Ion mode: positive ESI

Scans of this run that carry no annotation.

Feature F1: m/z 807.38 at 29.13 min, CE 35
strong (>30%): 437.03 579.12 612.35 685.36 686.99 775.42 779.30 791.22
medium (5-30%): 313.26 435.32 501.31 525.70 539.36 549.20 607.15 631.53 643.09 645.26 684.55 729.47 747.33 763.56 780.21
weak (<5%): 372.29 541.09

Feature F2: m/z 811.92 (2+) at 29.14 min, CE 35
strong (>30%): 680.60 737.13
medium (5-30%): 666.09 666.86 681.39 723.60 738.08 788.87 794.13 1165.57 1166.52
weak (<5%): 672.15 679.71 722.67 728.25 789.62 995.38 1065.42 1066.46 1067.41 1164.52 1167.40 1221.56 1222.56 1223.55

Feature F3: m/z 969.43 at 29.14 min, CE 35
strong (>30%): 726.40 955.57
medium (5-30%): 397.26 552.28 742.95 782.31 821.56 925.44

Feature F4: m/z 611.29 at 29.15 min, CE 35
strong (>30%): 397.17 398.22 399.30 449.28 450.21 579.14
medium (5-30%): 195.22 196.16 236.07 237.19 365.21 366.26 367.14 368.07 369.15 370.24 436.18 437.09 438.22 448.32 593.30 594.26
weak (<5%): 174.22 192.26 197.17 238.28 381.05 435.41

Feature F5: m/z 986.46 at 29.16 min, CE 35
strong (>30%): 677.45 823.97 824.92 830.66 890.18 900.59 973.55
medium (5-30%): 407.36 425.20 452.75 500.04 617.45 745.42 761.19 839.26 942.09 972.18 975.70
weak (<5%): 971.13

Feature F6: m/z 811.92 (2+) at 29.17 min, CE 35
strong (>30%): 680.95 737.16
medium (5-30%): 666.31 666.95 680.23 723.35 728.53 737.90 788.97 793.85 794.58 1067.39 1164.46 1165.52 1166.57 1223.47
weak (<5%): 722.54 788.20 789.98 802.33 996.48 1065.64 1066.43 1167.67 1222.48 1224.57

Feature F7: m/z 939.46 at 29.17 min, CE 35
strong (>30%): 830.94 921.41
medium (5-30%): 402.30 577.50 907.04

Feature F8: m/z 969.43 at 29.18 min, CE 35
strong (>30%): 788.58 807.54 839.61 951.10
medium (5-30%): 630.24 645.04 661.18 925.30

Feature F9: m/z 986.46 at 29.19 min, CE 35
strong (>30%): 435.14 453.50 667.34 717.06 758.19 824.44 830.72 839.03 968.45
medium (5-30%): 397.57 409.28 425.42 501.13 641.25 655.25 673.62 681.14 765.50 789.13 806.39 810.57

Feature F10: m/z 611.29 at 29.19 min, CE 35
strong (>30%): 397.20 398.25 399.25 448.34 449.20 450.16 579.24
medium (5-30%): 195.06 196.17 237.19 365.32 366.19 367.20 369.15 370.25 437.20 438.15 578.28 593.24
weak (<5%): 174.29 197.06 236.08 348.24 368.32 400.27 436.33 562.35 594.23

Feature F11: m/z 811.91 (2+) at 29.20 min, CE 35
strong (>30%): 680.55 736.65 737.43
medium (5-30%): 666.33 667.01 681.48 722.64 723.43 788.83 789.43 793.77 794.50 1067.48 1164.55 1165.53 1166.56 1223.56
weak (<5%): 728.17 728.80 738.42 802.57 995.56 996.53 1065.42 1066.48 1167.62 1222.44 1224.58

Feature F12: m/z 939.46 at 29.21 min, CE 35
strong (>30%): 521.36 820.08
medium (5-30%): 345.12 443.22 748.11
weak (<5%): 921.33

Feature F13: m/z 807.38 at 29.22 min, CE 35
strong (>30%): 565.17 617.02 631.32 645.46 660.90 745.23 755.32 789.27 793.43
medium (5-30%): 382.21 388.74 393.59 453.31 465.09 492.40 551.17 563.57 601.27 665.10 713.03 739.83 743.32 771.38 775.45 779.73 790.37

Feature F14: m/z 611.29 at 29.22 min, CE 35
strong (>30%): 397.14 398.25 399.18 449.18 450.21 579.29
medium (5-30%): 195.13 196.17 236.33 365.24 366.23 367.24 368.18 369.16 370.29 436.23 437.09 438.18 448.22 578.44 593.16
weak (<5%): 174.22 197.18 224.22 237.29 382.37 561.55 594.20

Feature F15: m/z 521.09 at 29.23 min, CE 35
strong (>30%): 345.13

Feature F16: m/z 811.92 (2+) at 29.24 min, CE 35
strong (>30%): 680.55 736.67 737.29 737.99
medium (5-30%): 666.51 681.44 723.20 728.57 788.87 794.11 795.04 1067.57 1164.37 1165.57 1166.58 1223.60
weak (<5%): 308.21 667.42 723.96 729.27 802.83 995.27 996.23 1065.68 1066.57 1167.60 1221.77 1222.68

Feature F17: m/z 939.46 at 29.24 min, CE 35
strong (>30%): 562.34 660.56 805.25
medium (5-30%): 510.42 907.88

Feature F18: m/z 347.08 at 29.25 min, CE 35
strong (>30%): 332.05

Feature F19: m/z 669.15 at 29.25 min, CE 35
strong (>30%): 347.08
medium (5-30%): 269.05 323.08
weak (<5%): 230.09 305.01 314.09 331.03 332.05

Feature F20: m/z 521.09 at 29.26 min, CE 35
strong (>30%): 345.12

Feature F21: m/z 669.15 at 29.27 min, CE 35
strong (>30%): 347.07
medium (5-30%): 269.03 323.11
weak (<5%): 230.07 304.94 314.04 331.07 332.08

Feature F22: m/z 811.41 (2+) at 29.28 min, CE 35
strong (>30%): 680.16 736.78 737.46
medium (5-30%): 665.94 666.57 681.06 722.90 788.31 789.00 793.51 1066.48 1164.51 1165.53 1222.52
weak (<5%): 421.26 456.10 555.33 727.68 728.46 794.51 801.86 994.75 995.43 1065.40 1166.58 1221.65 1223.56 1359.72

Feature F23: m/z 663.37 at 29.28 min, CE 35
strong (>30%): 385.38 402.54 413.41 469.06 486.85 508.81 553.67 581.82 627.06 631.22 645.21 647.37
medium (5-30%): 313.19 323.08 327.23 379.60 450.97 458.04 490.08 512.06 542.26 550.97 551.74 559.16 607.47 613.30 619.40 634.96

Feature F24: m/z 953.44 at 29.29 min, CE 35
strong (>30%): 345.13 376.06 383.32 570.30 597.06 683.33 697.07 717.55 937.73 939.80
medium (5-30%): 896.56

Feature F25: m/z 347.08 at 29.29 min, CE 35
strong (>30%): 332.06
weak (<5%): 314.04 333.11

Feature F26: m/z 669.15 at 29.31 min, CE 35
strong (>30%): 347.07
medium (5-30%): 323.14
weak (<5%): 230.09 269.16 304.99 314.17 331.10 332.16

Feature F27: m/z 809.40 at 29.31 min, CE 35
strong (>30%): 680.37 780.44 781.39 790.66 791.43 792.44
medium (5-30%): 253.26 379.21 494.31 534.20 554.88 584.16 586.28 602.72 663.53 681.23 697.73 698.62 734.44 736.43 747.57 760.99 763.41 764.68 786.79
weak (<5%): 464.42 688.87 772.52

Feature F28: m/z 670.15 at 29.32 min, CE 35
strong (>30%): 347.16 348.14
medium (5-30%): 269.00 323.02 324.10 331.04 332.05
weak (<5%): 230.07 231.09 259.07 270.12 305.03 314.13 315.22 333.16

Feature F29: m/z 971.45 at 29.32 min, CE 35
strong (>30%): 369.54 620.02 815.09 894.34 908.45 929.10 929.71 938.30 949.17
medium (5-30%): 494.08 524.89 555.26 627.32 686.56 767.96 795.46 817.29

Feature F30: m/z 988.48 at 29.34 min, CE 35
strong (>30%): 409.06 487.17 656.22 697.12 808.81 825.94 859.24
medium (5-30%): 665.96 751.31 826.58 904.15 973.70
